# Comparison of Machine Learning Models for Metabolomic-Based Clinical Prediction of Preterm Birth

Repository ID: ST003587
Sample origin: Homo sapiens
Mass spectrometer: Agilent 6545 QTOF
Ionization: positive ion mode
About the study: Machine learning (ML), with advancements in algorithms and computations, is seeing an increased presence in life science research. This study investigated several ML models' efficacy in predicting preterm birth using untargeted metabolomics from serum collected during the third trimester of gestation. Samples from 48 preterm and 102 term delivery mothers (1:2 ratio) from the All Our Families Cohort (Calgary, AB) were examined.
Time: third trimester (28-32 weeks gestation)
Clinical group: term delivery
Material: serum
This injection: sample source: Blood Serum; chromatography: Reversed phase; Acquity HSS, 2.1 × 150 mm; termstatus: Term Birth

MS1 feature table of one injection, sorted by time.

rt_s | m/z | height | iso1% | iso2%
326 | 305.134 | 8.8e2 | - | -
326 | 169.051 | 8.3e2 | - | -
326 | 619.750 | 2.7e3 | 54 | -
326 | 197.078 | 2.5e3 | - | -
326 | 127.538 | 7.8e2 | - | -
326 | 369.150 | 2.8e3 | 16 | -
326 | 638.723 | 2.8e3 | 61 | -
326 | 630.740 | 1.2e3 | 59 | -
326 | 518.351 | 7.9e2 | - | -
327 | 233.114 | 1.0e3 | - | -
327 | 219.060 | 1.0e3 | - | -
327 | 163.133 | 3.6e3 | 10 | -
327 | 493.260 | 1.5e3 | - | -
327 | 209.114 | 4.5e3 | 14 | -
327 | 107.069 | 8.1e2 | - | -
328 | 247.087 | 1.1e3 | - | -
328 | 101.043 | 8.1e2 | - | -
328 | 494.266 | 1.2e3 | 30 | -
328 | 232.190 | 1.2e3 | - | -
329 | 354.192 | 1.4e3 | 34 | -
329 | 241.104 | 2.2e3 | 12 | -
329 | 279.119 | 1.9e3 | - | -
329 | 282.205 | 1.8e3 | - | -
329 | 313.125 | 1.2e3 | - | -
329 | 312.177 | 8.3e2 | - | -
330 | 123.080 | 1.5e3 | - | -
330 | 309.166 | 3.3e3 | 16 | -
330 | 191.067 | 3.2e3 | 11 | -
330 | 283.151 | 2.7e3 | - | -
330 | 95.085 | 7.5e2 | - | -
331 | 165.067 | 1.7e3 | 19 | -
331 | 235.094 | 1.4e3 | - | -
331 | 400.289 | 8.9e2 | - | -
331 | 233.075 | 3.7e3 | 9 | -
331 | 171.102 | 2.0e3 | - | -
331 | 291.179 | 1.3e3 | - | -
331 | 415.162 | 1.3e3 | 30 | -
331 | 335.143 | 1.2e3 | - | -
331 | 268.085 | 1.2e3 | - | -
331 | 259.118 | 1.1e3 | - | -
331 | 125.096 | 1.0e3 | - | -
331 | 227.059 | 4.5e3 | 10 | -
331 | 134.546 | 4.4e3 | - | -
331 | 208.085 | 2.7e3 | 18 | -
331 | 139.006 | 2.0e3 | - | -
331 | 180.033 | 1.6e3 | - | -
331 | 327.140 | 1.3e3 | - | -
331 | 283.049 | 8.4e2 | - | -
331 | 421.179 | 8.1e2 | - | -
332 | 309.129 | 4.5e3 | 15 | -
332 | 223.130 | 2.8e3 | - | -
332 | 125.541 | 1.7e3 | - | -
332 | 284.056 | 8.3e2 | - | -
332 | 567.333 | 5.8e3 | 24 | -
333 | 345.187 | 3.8e3 | 17 | -
333 | 215.128 | 3.5e3 | 14 | -
333 | 277.101 | 1.8e3 | - | -
333 | 156.560 | 1.3e3 | - | -
333 | 375.197 | 1.9e3 | - | -
333 | 233.137 | 1.7e3 | - | -
333 | 376.204 | 1.4e3 | 24 | -
333 | 537.286 | 1.1e3 | - | -
334 | 272.154 | 1.0e3 | - | -
334 | 241.140 | 1.2e3 | - | -
335 | 538.292 | 7.5e2 | - | -
335 | 101.059 | 1.7e3 | - | -
335 | 235.153 | 1.7e3 | - | -
335 | 160.991 | 2.4e3 | - | -
335 | 355.135 | 2.1e3 | 17 | -
335 | 312.149 | 2.0e3 | - | -
335 | 315.141 | 8.1e2 | - | -
336 | 450.274 | 2.9e3 | 16 | -
336 | 329.156 | 1.9e3 | 23 | -
336 | 197.115 | 1.5e3 | - | -
336 | 202.017 | 1.4e3 | - | -
336 | 208.034 | 1.0e3 | - | -
336 | 403.228 | 8.9e2 | - | -
336 | 287.174 | 2.7e3 | 17 | -
337 | 231.170 | 1.2e3 | - | -
337 | 331.150 | 2.5e3 | 16 | -
337 | 388.231 | 1.1e3 | - | -
337 | 271.114 | 3.2e3 | 12 | -
337 | 313.125 | 1.2e3 | - | -
338 | 611.359 | 3.9e3 | 25 | -
338 | 249.109 | 3.1e3 | - | -
338 | 285.166 | 2.7e3 | 14 | -
338 | 221.078 | 1.8e3 | - | -
338 | 205.083 | 1.2e3 | - | -
338 | 281.098 | 1.0e3 | - | -
338 | 444.315 | 1.0e3 | - | -
338 | 319.150 | 9.3e2 | - | -
338 | 131.001 | 2.2e3 | - | -
338 | 238.141 | 2.1e3 | - | -
338 | 213.110 | 1.8e3 | - | -
338 | 135.554 | 1.6e3 | - | -
338 | 99.080 | 9.0e2 | - | -
338 | 292.069 | 8.8e2 | - | -
339 | 173.117 | 5.1e3 | - | -
339 | 307.150 | 3.5e3 | 18 | -
339 | 275.079 | 2.0e3 | - | -
339 | 315.155 | 1.4e3 | - | -
339 | 210.102 | 1.4e3 | 28 | -
339 | 172.027 | 9.5e2 | - | -
339 | 167.118 | 3.1e3 | - | -
339 | 419.223 | 2.3e3 | - | -
339 | 162.091 | 1.0e3 | - | -
339 | 186.221 | 9.5e2 | - | -
340 | 265.140 | 2.7e3 | - | -
340 | 208.130 | 2.1e3 | 15 | -
340 | 303.119 | 1.2e3 | - | -
340 | 184.073 | 7.5e2 | - | -
340 | 169.050 | 8.3e2 | - | -
340 | 339.140 | 8.0e2 | - | -
341 | 234.111 | 1.1e3 | - | -
341 | 235.130 | 1.5e3 | - | -
342 | 655.385 | 1.9e3 | - | -
342 | 217.081 | 1.4e3 | - | -
342 | 109.101 | 1.3e3 | - | -
342 | 447.255 | 8.0e2 | - | -
342 | 420.229 | 8.0e2 | - | -
342 | 128.107 | 2.3e3 | - | -
342 | 339.187 | 1.6e3 | - | -
342 | 177.088 | 9.9e2 | - | -
342 | 126.549 | 7.6e2 | - | -
342 | 198.148 | 3.5e3 | 10 | -
343 | 233.200 | 1.2e3 | - | -
343 | 179.104 | 5.6e3 | 10 | -
343 | 207.158 | 4.4e3 | 12 | 105
343 | 494.300 | 2.7e3 | 18 | -
343 | 199.093 | 1.6e3 | - | -
343 | 488.341 | 9.8e2 | - | -
343 | 423.197 | 8.9e2 | - | -
343 | 224.185 | 8.7e2 | - | -
344 | 291.116 | 9.7e2 | - | -
344 | 333.143 | 3.3e3 | 22 | -
344 | 139.111 | 7.8e2 | - | -
344 | 128.027 | 7.5e2 | - | -
345 | 176.070 | 2.8e3 | 12 | -
345 | 192.065 | 1.6e3 | - | -
345 | 232.094 | 1.3e3 | - | -
345 | 250.141 | 9.4e2 | - | -
345 | 130.065 | 2.1e3 | - | -
345 | 218.120 | 1.6e3 | - | -
345 | 699.411 | 9.0e2 | 41 | -
346 | 463.249 | 2.1e3 | 24 | -
346 | 224.126 | 1.5e3 | - | -
346 | 245.174 | 1.2e3 | - | -
346 | 397.145 | 1.1e3 | - | -
346 | 310.200 | 7.6e2 | - | -
346 | 355.126 | 1.2e3 | - | -
347 | 369.151 | 4.8e3 | 14 | -
347 | 98.984 | 4.7e3 | - | -
347 | 361.201 | 1.8e3 | - | -
347 | 195.099 | 4.4e3 | 13 | -
347 | 210.111 | 2.1e3 | - | -
347 | 155.046 | 1.4e3 | - | -
347 | 311.109 | 1.2e3 | - | -
347 | 309.225 | 1.2e3 | - | -
347 | 241.140 | 1.1e3 | - | -
347 | 299.145 | 2.3e3 | 17 | -
348 | 246.094 | 1.2e3 | - | -
348 | 227.125 | 9.6e2 | - | -
348 | 343.135 | 4.5e3 | 12 | -
348 | 257.098 | 1.8e3 | - | -
348 | 174.091 | 8.5e2 | - | -
348 | 238.141 | 3.5e3 | - | -
348 | 309.129 | 2.9e3 | 14 | -
348 | 301.161 | 2.5e3 | 17 | -
348 | 300.216 | 1.3e3 | - | -
349 | 327.176 | 1.1e3 | - | -
349 | 200.128 | 5.6e3 | 11 | -
349 | 228.120 | 4.3e3 | - | -
349 | 287.145 | 2.9e3 | 13 | -
349 | 383.213 | 1.4e3 | - | -
350 | 269.098 | 1.5e3 | - | -
350 | 206.115 | 1.3e3 | - | -
350 | 341.192 | 1.1e3 | - | -
350 | 251.088 | 8.1e2 | - | -
350 | 219.098 | 1.6e3 | - | -
351 | 311.145 | 6.2e3 | 14 | -
351 | 292.069 | 3.5e3 | - | -
351 | 71.085 | 2.2e3 | - | -
351 | 281.097 | 1.1e3 | - | -
351 | 212.098 | 1.0e3 | - | -
351 | 99.080 | 5.0e3 | 7 | -
351 | 205.082 | 4.4e3 | 16 | -
351 | 482.189 | 2.7e3 | 15 | -
351 | 188.000 | 2.5e3 | - | -
351 | 161.063 | 1.8e3 | - | -
351 | 191.128 | 1.8e3 | - | -
351 | 434.158 | 1.6e3 | 30 | -
351 | 247.086 | 1.6e3 | - | -
351 | 155.038 | 1.2e3 | - | -
351 | 405.205 | 1.2e3 | - | -
351 | 290.044 | 1.1e3 | - | -
351 | 202.112 | 1.1e3 | 37 | -
351 | 156.067 | 8.2e2 | - | -
351 | 172.028 | 3.9e3 | - | -
351 | 136.056 | 1.3e3 | - | -
351 | 376.237 | 1.2e3 | - | -
351 | 218.086 | 1.1e3 | - | -
351 | 86.517 | 9.2e2 | - | -
351 | 112.990 | 9.1e2 | - | -
351 | 313.125 | 7.8e2 | - | -
351 | 321.123 | 7.4e2 | - | -
352 | 295.114 | 5.1e3 | 12 | -
352 | 222.113 | 9.7e2 | - | -
352 | 229.075 | 9.5e2 | - | -
352 | 343.066 | 8.2e2 | - | -
352 | 507.276 | 1.6e3 | 28 | -
352 | 203.065 | 1.8e3 | - | -
352 | 174.185 | 1.2e3 | - | -
353 | 241.104 | 1.4e3 | - | -
353 | 194.088 | 9.4e2 | - | -
353 | 239.125 | 5.1e3 | - | -
353 | 329.192 | 2.7e3 | - | -
353 | 235.092 | 2.3e3 | 18 | -
353 | 405.228 | 1.4e3 | 35 | -
354 | 259.151 | 2.6e3 | - | -
354 | 265.104 | 1.6e3 | - | -
354 | 388.231 | 1.2e3 | - | -
355 | 285.129 | 1.5e3 | 15 | -
356 | 229.141 | 5.7e3 | 11 | -
356 | 355.125 | 9.0e2 | - | -
357 | 551.301 | 1.3e3 | 31 | -
357 | 343.171 | 7.7e2 | - | -
357 | 179.104 | 3.4e3 | 12 | -
357 | 105.033 | 1.3e3 | - | -
357 | 427.239 | 8.2e2 | 55 | -
357 | 625.375 | 4.7e3 | 26 | 6
357 | 149.059 | 4.0e3 | 12 | -
358 | 211.096 | 1.3e3 | - | -
358 | 152.016 | 2.4e3 | - | -
358 | 327.176 | 2.2e3 | - | -
359 | 289.140 | 2.4e3 | 18 | -
359 | 353.156 | 7.5e2 | - | -
359 | 420.263 | 1.8e3 | - | -
359 | 209.078 | 9.7e2 | - | -
359 | 195.098 | 3.2e3 | 12 | -
359 | 139.111 | 2.5e3 | - | -
359 | 326.193 | 1.4e3 | - | -
359 | 157.122 | 1.1e3 | - | -
360 | 243.156 | 3.6e3 | 12 | -
360 | 333.143 | 2.7e3 | 23 | 9
360 | 595.327 | 1.1e3 | 24 | -
360 | 262.140 | 1.5e3 | - | -
360 | 144.138 | 1.4e3 | - | -
360 | 217.081 | 1.1e3 | - | -
361 | 669.401 | 2.6e3 | 29 | -
361 | 126.549 | 9.0e2 | - | -
361 | 125.541 | 8.2e2 | - | -
361 | 346.195 | 1.9e3 | 37 | -
361 | 318.130 | 8.5e2 | - | -
362 | 283.114 | 3.1e3 | 17 | -
362 | 265.188 | 8.7e2 | - | -
362 | 257.135 | 1.2e3 | - | -
363 | 271.150 | 4.1e3 | - | -
363 | 233.114 | 3.0e3 | 15 | -
363 | 149.023 | 1.6e3 | - | -
363 | 281.172 | 1.3e3 | 24 | -
363 | 342.159 | 9.0e2 | - | -
364 | 181.122 | 3.2e3 | 14 | -
364 | 368.710 | 8.7e2 | - | -
364 | 231.098 | 8.6e2 | - | -
364 | 261.108 | 1.2e3 | - | -
365 | 368.208 | 2.5e3 | - | -
365 | 313.161 | 1.9e3 | 21 | -
365 | 352.172 | 1.4e3 | - | -
365 | 111.080 | 2.0e3 | - | -
365 | 713.427 | 1.3e3 | - | -
365 | 167.106 | 1.2e3 | - | -
365 | 389.213 | 8.5e2 | - | -
365 | 339.152 | 8.0e2 | - | -
365 | 247.153 | 2.9e3 | 18 | -
365 | 223.093 | 2.6e3 | - | -
366 | 287.146 | 1.7e3 | - | -
366 | 285.100 | 1.5e3 | - | -
366 | 291.117 | 3.7e3 | 14 | -
366 | 163.567 | 3.3e3 | 18 | -
366 | 143.054 | 2.5e3 | - | -
366 | 317.192 | 2.1e3 | 15 | -
367 | 236.128 | 9.7e2 | - | -
367 | 329.157 | 8.8e2 | - | -
367 | 172.133 | 2.0e3 | - | -
367 | 265.104 | 8.2e2 | - | -
367 | 387.198 | 7.9e2 | - | -
367 | 390.221 | 2.3e3 | 32 | -
367 | 289.140 | 1.5e3 | - | -
368 | 271.149 | 3.5e3 | 17 | -
368 | 255.120 | 3.1e3 | 11 | -
368 | 193.062 | 1.2e3 | - | -
368 | 194.115 | 1.1e3 | - | -
368 | 502.357 | 8.5e2 | - | -
368 | 192.100 | 1.2e3 | - | -
368 | 248.125 | 7.7e2 | - | -
369 | 235.130 | 4.0e3 | - | -
369 | 287.181 | 3.1e3 | 14 | -
369 | 263.124 | 1.9e3 | - | -
369 | 433.239 | 1.0e3 | - | -
369 | 231.060 | 9.0e2 | - | -
369 | 185.117 | 2.2e3 | - | -
369 | 247.092 | 8.8e2 | - | -
370 | 141.554 | 2.6e3 | - | -
370 | 315.175 | 2.1e3 | - | -
370 | 164.107 | 1.2e3 | - | -
370 | 546.383 | 7.7e2 | - | -
371 | 171.101 | 1.1e3 | - | -
371 | 412.736 | 8.3e2 | - | -
371 | 147.080 | 1.3e3 | - | -
371 | 208.094 | 9.4e2 | - | -
372 | 412.234 | 1.6e3 | - | -
372 | 232.989 | 7.6e2 | - | -
372 | 211.093 | 3.6e3 | 10 | -
372 | 134.546 | 1.6e3 | - | -
372 | 233.075 | 2.0e3 | - | -
372 | 227.059 | 1.2e3 | - | -
373 | 434.748 | 7.5e2 | - | -
373 | 265.140 | 2.9e3 | - | -
373 | 312.178 | 8.9e2 | - | -
373 | 477.265 | 1.4e3 | - | -
373 | 318.130 | 1.0e3 | - | -
374 | 302.231 | 3.8e3 | 20 | -
374 | 361.218 | 1.3e3 | - | -
375 | 434.247 | 1.5e3 | - | -
375 | 241.140 | 1.1e3 | - | -
376 | 327.176 | 2.0e3 | 24 | -
376 | 305.134 | 1.8e3 | - | -
376 | 180.048 | 9.5e2 | - | -
376 | 341.192 | 1.5e3 | - | -
376 | 456.261 | 9.6e2 | 53 | -
376 | 222.117 | 9.6e2 | - | -
376 | 260.125 | 7.8e2 | - | -
377 | 205.131 | 1.3e3 | - | -
377 | 521.291 | 1.3e3 | - | -
377 | 197.078 | 5.1e3 | 10 | -
377 | 144.138 | 4.4e3 | 9 | -
377 | 359.202 | 8.5e2 | - | -
377 | 231.098 | 1.7e3 | - | -
377 | 291.203 | 7.5e2 | - | -
378 | 205.083 | 3.5e3 | 11 | -
378 | 355.171 | 1.0e3 | - | -
378 | 478.273 | 7.7e2 | - | -
378 | 639.391 | 6.2e3 | 25 | 6
378 | 264.156 | 1.3e3 | - | -
379 | 267.120 | 2.8e3 | 14 | -
379 | 105.033 | 1.6e3 | - | -
379 | 241.104 | 1.6e3 | 19 | -
379 | 353.155 | 9.1e2 | - | -
379 | 285.166 | 8.4e2 | - | -
379 | 339.140 | 8.3e2 | - | -
380 | 242.175 | 2.0e3 | - | -
380 | 323.145 | 1.2e3 | - | -
380 | 223.093 | 4.5e3 | 10 | -
380 | 499.249 | 2.4e3 | 20 | -
380 | 303.083 | 1.5e3 | - | -
380 | 353.704 | 9.5e2 | - | -
380 | 326.981 | 9.0e2 | - | -
380 | 302.031 | 7.9e2 | - | -
380 | 155.106 | 7.5e2 | - | -
381 | 261.109 | 4.6e3 | 13 | -
381 | 247.093 | 3.2e3 | 14 | -
381 | 212.071 | 7.4e2 | - | -
381 | 133.065 | 1.9e3 | - | -
381 | 565.317 | 1.2e3 | - | -
381 | 126.549 | 7.6e2 | - | -
381 | 353.203 | 2.5e3 | - | -
381 | 363.215 | 2.0e3 | - | -
381 | 253.104 | 1.6e3 | - | -
382 | 683.417 | 3.6e3 | 26 | -
382 | 217.081 | 8.2e2 | - | -
382 | 177.090 | 7.6e2 | - | -
383 | 222.146 | 5.5e3 | 12 | -
383 | 209.114 | 4.6e3 | 14 | -
383 | 299.145 | 2.0e3 | - | -
383 | 212.164 | 1.7e3 | - | -
383 | 176.107 | 8.2e2 | - | -
384 | 235.093 | 2.0e3 | - | -
384 | 230.174 | 1.2e3 | - | -
384 | 375.216 | 3.2e3 | 38 | -
384 | 609.343 | 1.1e3 | - | -
384 | 727.442 | 1.5e3 | 38 | -
385 | 190.086 | 1.4e3 | - | -
385 | 130.065 | 9.2e2 | - | -
385 | 279.119 | 1.3e3 | - | -
386 | 390.253 | 1.0e3 | - | -
386 | 293.194 | 1.1e3 | - | -
387 | 389.250 | 5.7e3 | - | -
387 | 329.157 | 2.2e3 | 17 | -
387 | 134.096 | 1.8e3 | - | -
387 | 364.195 | 9.6e2 | - | -
387 | 653.369 | 8.9e2 | - | -
387 | 243.156 | 5.9e3 | 11 | -
387 | 193.062 | 1.8e3 | - | -
387 | 715.312 | 7.8e2 | - | -
388 | 397.229 | 3.3e3 | 37 | -
388 | 195.099 | 1.1e3 | - | -
388 | 771.469 | 8.2e2 | - | -
388 | 213.575 | 7.9e2 | - | -
388 | 227.126 | 7.7e2 | - | -
388 | 246.242 | 5.0e3 | 13 | -
